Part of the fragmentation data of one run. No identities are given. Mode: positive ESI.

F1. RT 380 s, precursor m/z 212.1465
170.964=95; 177.164=100

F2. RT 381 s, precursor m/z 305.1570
86.062=17; 205.875=19; 230.097=18; 267.154=16; 279.920=19; 303.293=16; 305.155=100

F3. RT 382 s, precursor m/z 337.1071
137.013=17; 155.948=29; 170.861=10; 213.039=19; 250.069=16; 288.973=14; 299.906=24; 309.904=14; 313.908=5; 335.160=20; 337.103=100

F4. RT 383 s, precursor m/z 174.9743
116.970=27; 135.084=6; 164.084=28; 174.975=100

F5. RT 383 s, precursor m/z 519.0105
220.963=9; 232.997=8; 285.871=10; 319.935=8; 337.846=12; 341.929=8; 347.832=7; 376.359=10; 386.392=13; 413.841=11; 424.468=9; 451.493=13; 453.794=11; 457.536=13; 469.337=9; 473.791=17; 490.671=9; 498.209=7; 498.494=24; 498.999=33; 499.099=8; 504.063=8; 505.800=7; 507.497=100; 508.007=24; 510.015=9; 510.572=14; 516.502=11

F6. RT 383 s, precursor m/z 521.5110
172.006=18; 184.078=20; 223.930=16; 236.968=29; 238.958=24; 254.971=21; 300.906=16; 312.967=20; 330.965=15; 339.925=20; 361.948=23; 368.974=31; 385.469=30; 391.812=39; 441.302=20; 451.512=47; 451.943=24; 452.869=38; 490.019=37; 498.494=88; 498.991=23; 504.852=19; 507.494=100; 507.994=88; 508.496=25; 510.002=28; 512.026=24; 519.508=17

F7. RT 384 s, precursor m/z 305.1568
174.110=11; 191.064=8; 197.020=12; 226.044=11; 230.935=13; 236.911=6; 247.899=7; 285.951=13; 303.169=11; 305.155=100

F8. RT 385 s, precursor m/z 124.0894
95.026=65; 105.006=47; 124.088=100

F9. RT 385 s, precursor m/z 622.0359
207.985=9; 245.941=22; 254.881=18; 267.860=11; 271.957=12; 272.891=13; 292.928=17; 351.969=13; 367.367=19; 371.843=16; 386.772=9; 393.974=15; 404.103=3; 411.856=13; 420.837=21; 468.329=13; 470.342=19; 477.989=13; 492.227=17; 496.804=12; 514.768=8; 540.013=14; 542.808=20; 567.757=5; 571.778=17; 588.763=13; 613.604=19; 622.030=100

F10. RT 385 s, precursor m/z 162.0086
125.988=100; 162.007=90

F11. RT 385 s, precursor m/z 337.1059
136.883=5; 242.960=26; 249.166=17; 299.916=21; 316.380=29; 319.108=17; 335.208=23; 337.107=100

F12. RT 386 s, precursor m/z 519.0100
177.035=12; 227.939=5; 330.956=17; 332.938=20; 336.859=23; 355.152=18; 368.137=26; 375.814=10; 412.814=4; 446.802=9; 495.926=11; 498.487=47; 507.504=100; 508.008=18; 515.973=16

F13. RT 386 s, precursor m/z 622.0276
269.931=17; 323.845=13; 338.831=13; 368.371=12; 371.832=23; 411.950=15; 419.835=13; 427.830=15; 449.822=15; 460.790=13; 475.988=10; 476.314=13; 477.994=26; 479.315=24; 483.747=15; 488.356=14; 505.795=14; 518.841=13; 520.780=19; 523.249=22; 532.789=10; 558.001=13; 575.594=16; 578.721=10; 582.394=14; 583.117=11; 602.577=18; 622.026=100

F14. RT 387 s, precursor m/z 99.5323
88.022=64; 91.029=91; 92.889=28; 94.032=15; 96.008=90; 97.010=100; 97.030=84

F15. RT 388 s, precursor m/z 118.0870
106.496=16; 115.505=15; 118.086=100

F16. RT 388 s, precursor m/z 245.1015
227.938=16; 240.008=2; 240.028=6; 245.098=100

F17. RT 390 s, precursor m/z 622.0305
133.091=67; 227.925=42; 244.926=38; 293.815=45; 293.835=49; 328.881=60; 393.976=41; 400.298=49; 420.845=72; 430.745=47; 435.314=32; 449.296=86; 455.999=51; 458.130=56; 472.249=53; 490.791=44; 500.034=38; 505.414=38; 526.789=40; 531.105=41; 542.010=35; 554.848=62; 559.734=30; 576.755=100; 592.786=48; 602.257=55; 602.765=36; 603.871=39

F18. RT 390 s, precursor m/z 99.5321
88.023=50; 97.029=100

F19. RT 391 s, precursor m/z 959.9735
204.097=3; 296.076=4; 355.910=13; 548.283=7; 693.733=6; 732.876=6; 745.544=2; 750.446=8; 769.622=4; 773.219=10; 779.634=6; 804.434=7; 830.160=7; 849.993=6; 855.608=6; 882.514=2; 889.624=3; 892.789=7; 907.621=4; 919.602=5; 942.960=9; 959.969=100

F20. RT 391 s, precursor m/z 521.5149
157.022=23; 241.901=19; 293.926=22; 313.880=25; 320.930=17; 321.841=27; 335.909=19; 339.974=21; 350.876=22; 391.810=25; 417.832=27; 424.493=17; 424.898=16; 453.954=18; 459.805=17; 483.167=26; 484.786=25; 498.495=21; 498.857=15; 499.014=52; 499.484=36; 507.501=100; 507.994=42; 508.532=22; 509.995=20; 510.827=17; 516.515=25; 519.336=22

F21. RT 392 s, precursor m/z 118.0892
106.608=24; 118.086=100

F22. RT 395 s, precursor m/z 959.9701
496.006=9; 542.699=8; 572.719=5; 611.338=9; 627.244=10; 647.649=15; 660.699=10; 686.731=9; 704.666=8; 718.684=3; 788.593=6; 805.992=6; 856.126=7; 860.150=13; 877.072=6; 940.004=5; 947.311=2; 957.994=8; 959.967=100

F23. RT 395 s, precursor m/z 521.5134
248.920=25; 299.932=40; 317.937=34; 323.363=33; 328.935=24; 351.968=38; 389.794=27; 405.866=41; 413.943=35; 433.952=30; 435.854=23; 451.483=25; 454.926=22; 480.516=29; 481.942=27; 482.397=35; 484.229=21; 495.837=22; 498.493=100; 498.838=25; 498.986=34; 507.496=95; 507.660=20; 507.983=34; 510.506=25; 516.513=54; 519.033=38; 519.880=28

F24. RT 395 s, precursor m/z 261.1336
184.101=9; 200.090=8; 213.077=7; 221.160=10; 222.094=10; 245.024=7; 252.243=2; 261.133=100

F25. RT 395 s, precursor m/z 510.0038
171.034=9; 226.912=15; 227.902=15; 251.954=18; 262.871=10; 298.880=32; 331.968=21; 346.918=15; 372.990=21; 377.464=18; 395.976=19; 400.275=15; 401.261=17; 411.850=19; 412.156=21; 428.746=18; 435.130=10; 462.993=24; 481.010=14; 488.800=14; 490.837=5; 498.497=100; 499.010=14; 507.499=38; 507.994=47

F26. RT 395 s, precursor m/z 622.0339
265.953=6; 269.936=11; 284.934=15; 297.324=21; 305.205=12; 356.964=7; 360.881=19; 374.771=9; 378.873=9; 393.972=7; 413.983=8; 434.164=11; 458.384=10; 468.140=18; 475.998=8; 493.774=10; 506.780=16; 507.014=10; 514.783=11; 538.003=8; 558.050=8; 567.753=8; 570.774=9; 574.751=11; 579.251=9; 584.753=14; 585.727=10; 622.031=100

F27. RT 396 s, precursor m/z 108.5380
90.949=40; 98.512=100; 98.997=8; 99.534=93

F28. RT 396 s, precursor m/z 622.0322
164.007=16; 255.012=19; 290.897=10; 291.041=27; 362.843=35; 374.818=11; 376.307=16; 394.000=34; 398.834=19; 409.684=4; 413.977=22; 494.750=22; 521.775=19; 558.006=16; 563.779=17; 582.635=9; 584.750=12; 622.029=100

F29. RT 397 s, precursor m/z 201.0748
182.988=29; 201.074=100

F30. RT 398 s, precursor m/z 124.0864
123.089=16; 123.105=16; 124.033=6; 124.088=100

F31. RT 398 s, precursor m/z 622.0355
172.033=13; 247.942=32; 267.942=17; 277.020=17; 288.910=19; 290.012=15; 311.948=17; 316.939=11; 330.816=35; 331.962=19; 443.818=12; 459.836=15; 477.998=18; 482.314=15; 485.800=21; 490.304=21; 496.001=12; 509.285=16; 539.763=23; 553.270=12; 555.775=15; 558.043=16; 570.768=15; 574.744=13; 584.493=23; 597.279=16; 619.429=11; 622.028=100

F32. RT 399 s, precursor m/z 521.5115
95.013=8; 133.089=14; 227.943=13; 241.906=6; 319.937=17; 324.848=12; 325.871=7; 353.824=10; 377.888=8; 378.331=9; 395.854=7; 404.490=16; 466.255=10; 470.796=7; 475.806=9; 483.348=9; 496.759=13; 498.505=19; 499.005=9; 502.515=15; 505.231=8; 507.500=100; 508.002=20; 508.495=8; 509.489=12; 510.829=9; 516.486=10; 519.511=9

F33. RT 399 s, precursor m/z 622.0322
246.918=48; 285.953=80; 287.941=55; 290.988=48; 331.948=58; 350.839=100; 351.961=78; 354.834=69; 395.972=56; 401.829=64; 402.799=70; 415.969=48; 450.818=44; 460.476=68; 464.827=78; 468.322=32; 478.741=37; 492.731=71; 506.782=49; 514.966=93; 516.270=89; 540.000=83; 548.821=75; 563.810=70; 568.787=94; 573.215=57; 583.953=48; 599.329=30

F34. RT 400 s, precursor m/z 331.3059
107.095=59; 295.185=46; 306.918=100; 308.888=75; 312.194=67; 313.208=37; 314.140=42; 314.196=33; 328.914=41; 329.191=76; 331.304=100

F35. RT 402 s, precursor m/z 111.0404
82.018=92; 98.029=100; 100.032=45

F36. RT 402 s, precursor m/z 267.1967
243.960=21; 248.998=8; 267.195=100

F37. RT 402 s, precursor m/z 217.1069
153.038=3; 169.952=11; 175.105=27; 176.111=9; 180.945=20; 199.102=17; 204.950=31; 217.106=100

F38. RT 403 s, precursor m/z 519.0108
117.961=17; 228.905=17; 250.917=15; 253.911=22; 321.395=36; 338.855=18; 339.967=18; 343.354=17; 370.877=14; 372.345=28; 387.338=16; 407.784=32; 420.843=14; 424.464=24; 436.945=18; 444.471=19; 451.493=21; 478.902=24; 498.494=31; 498.606=28; 500.978=14; 504.532=27; 507.496=100; 508.017=23; 510.535=21; 511.473=21; 516.502=25; 517.019=26

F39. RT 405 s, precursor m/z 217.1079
90.976=13; 116.098=20; 171.108=16; 179.957=18; 217.107=100

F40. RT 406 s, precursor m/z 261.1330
220.907=8; 234.953=7; 243.093=13; 244.859=7; 261.133=100

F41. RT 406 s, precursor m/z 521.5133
96.003=16; 248.920=18; 250.907=17; 270.938=21; 300.100=12; 320.922=19; 321.920=10; 331.907=18; 339.995=24; 342.898=11; 391.969=11; 395.474=25; 402.840=13; 421.765=10; 432.831=20; 445.159=24; 460.997=16; 466.312=4; 474.475=20; 498.493=60; 498.992=14; 507.499=100; 507.539=20; 508.491=25; 512.859=21; 513.897=8; 519.297=15

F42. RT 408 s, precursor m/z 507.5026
95.015=22; 168.980=16; 247.053=15; 270.882=20; 319.388=14; 322.888=16; 351.359=25; 392.868=11; 395.478=21; 412.820=12; 446.847=19; 464.788=15; 466.984=8; 488.315=10; 498.495=40; 505.155=18; 505.342=38; 507.506=100

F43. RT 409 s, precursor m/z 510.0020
225.007=18; 251.872=16; 292.899=28; 318.355=32; 321.920=25; 321.945=31; 330.956=14; 342.917=27; 363.869=22; 396.828=21; 396.962=39; 416.091=13; 429.331=17; 433.217=16; 446.864=21; 451.501=33; 451.943=17; 453.960=28; 454.787=16; 455.317=28; 460.493=25; 464.885=17; 472.798=28; 483.917=31; 498.491=70; 498.998=56; 507.497=100; 508.465=11

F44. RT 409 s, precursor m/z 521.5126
150.966=4; 153.034=6; 244.927=8; 249.220=18; 268.926=14; 322.938=33; 328.796=23; 342.828=31; 351.858=36; 353.310=19; 394.044=6; 396.806=14; 432.930=18; 438.838=25; 451.492=16; 451.984=24; 488.789=21; 493.105=31; 493.777=19; 498.486=22; 501.453=17; 507.504=100; 508.004=19

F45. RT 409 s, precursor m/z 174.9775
137.092=18; 147.076=83; 157.066=100

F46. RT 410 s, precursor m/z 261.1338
128.989=6; 184.100=6; 221.936=8; 261.132=100

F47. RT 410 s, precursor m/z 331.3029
217.108=22; 221.960=10; 250.867=23; 272.882=10; 276.892=18; 290.889=24; 294.070=8; 312.271=14; 313.284=13; 324.789=16; 329.191=20; 331.306=100

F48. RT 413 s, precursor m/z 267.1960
132.990=11; 137.817=3; 201.932=14; 230.962=11; 248.939=19; 267.195=100

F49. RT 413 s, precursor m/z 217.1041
156.959=16; 173.100=18; 195.047=26; 196.150=5; 201.093=16; 217.103=100

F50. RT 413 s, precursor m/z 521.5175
208.950=20; 248.961=22; 268.923=31; 286.858=10; 302.910=35; 305.961=6; 338.368=30; 349.902=23; 371.149=26; 373.005=32; 376.225=14; 395.981=37; 408.836=27; 409.379=18; 426.821=17; 451.943=14; 463.559=41; 466.133=28; 498.496=58; 503.171=18; 504.308=46; 507.497=100; 508.005=36; 508.255=6; 510.971=10; 512.496=11; 519.004=15; 519.304=23

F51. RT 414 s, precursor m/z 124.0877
106.966=20; 124.087=100

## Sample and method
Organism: Homo sapiens
Mass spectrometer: maXis
Method: C18 reverse phase, ESI positive, maXis
Clinical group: healthy
Extract: ethanol-water 1:1
Material: facial skin swab
Project: Shiseido skin samples
Accession: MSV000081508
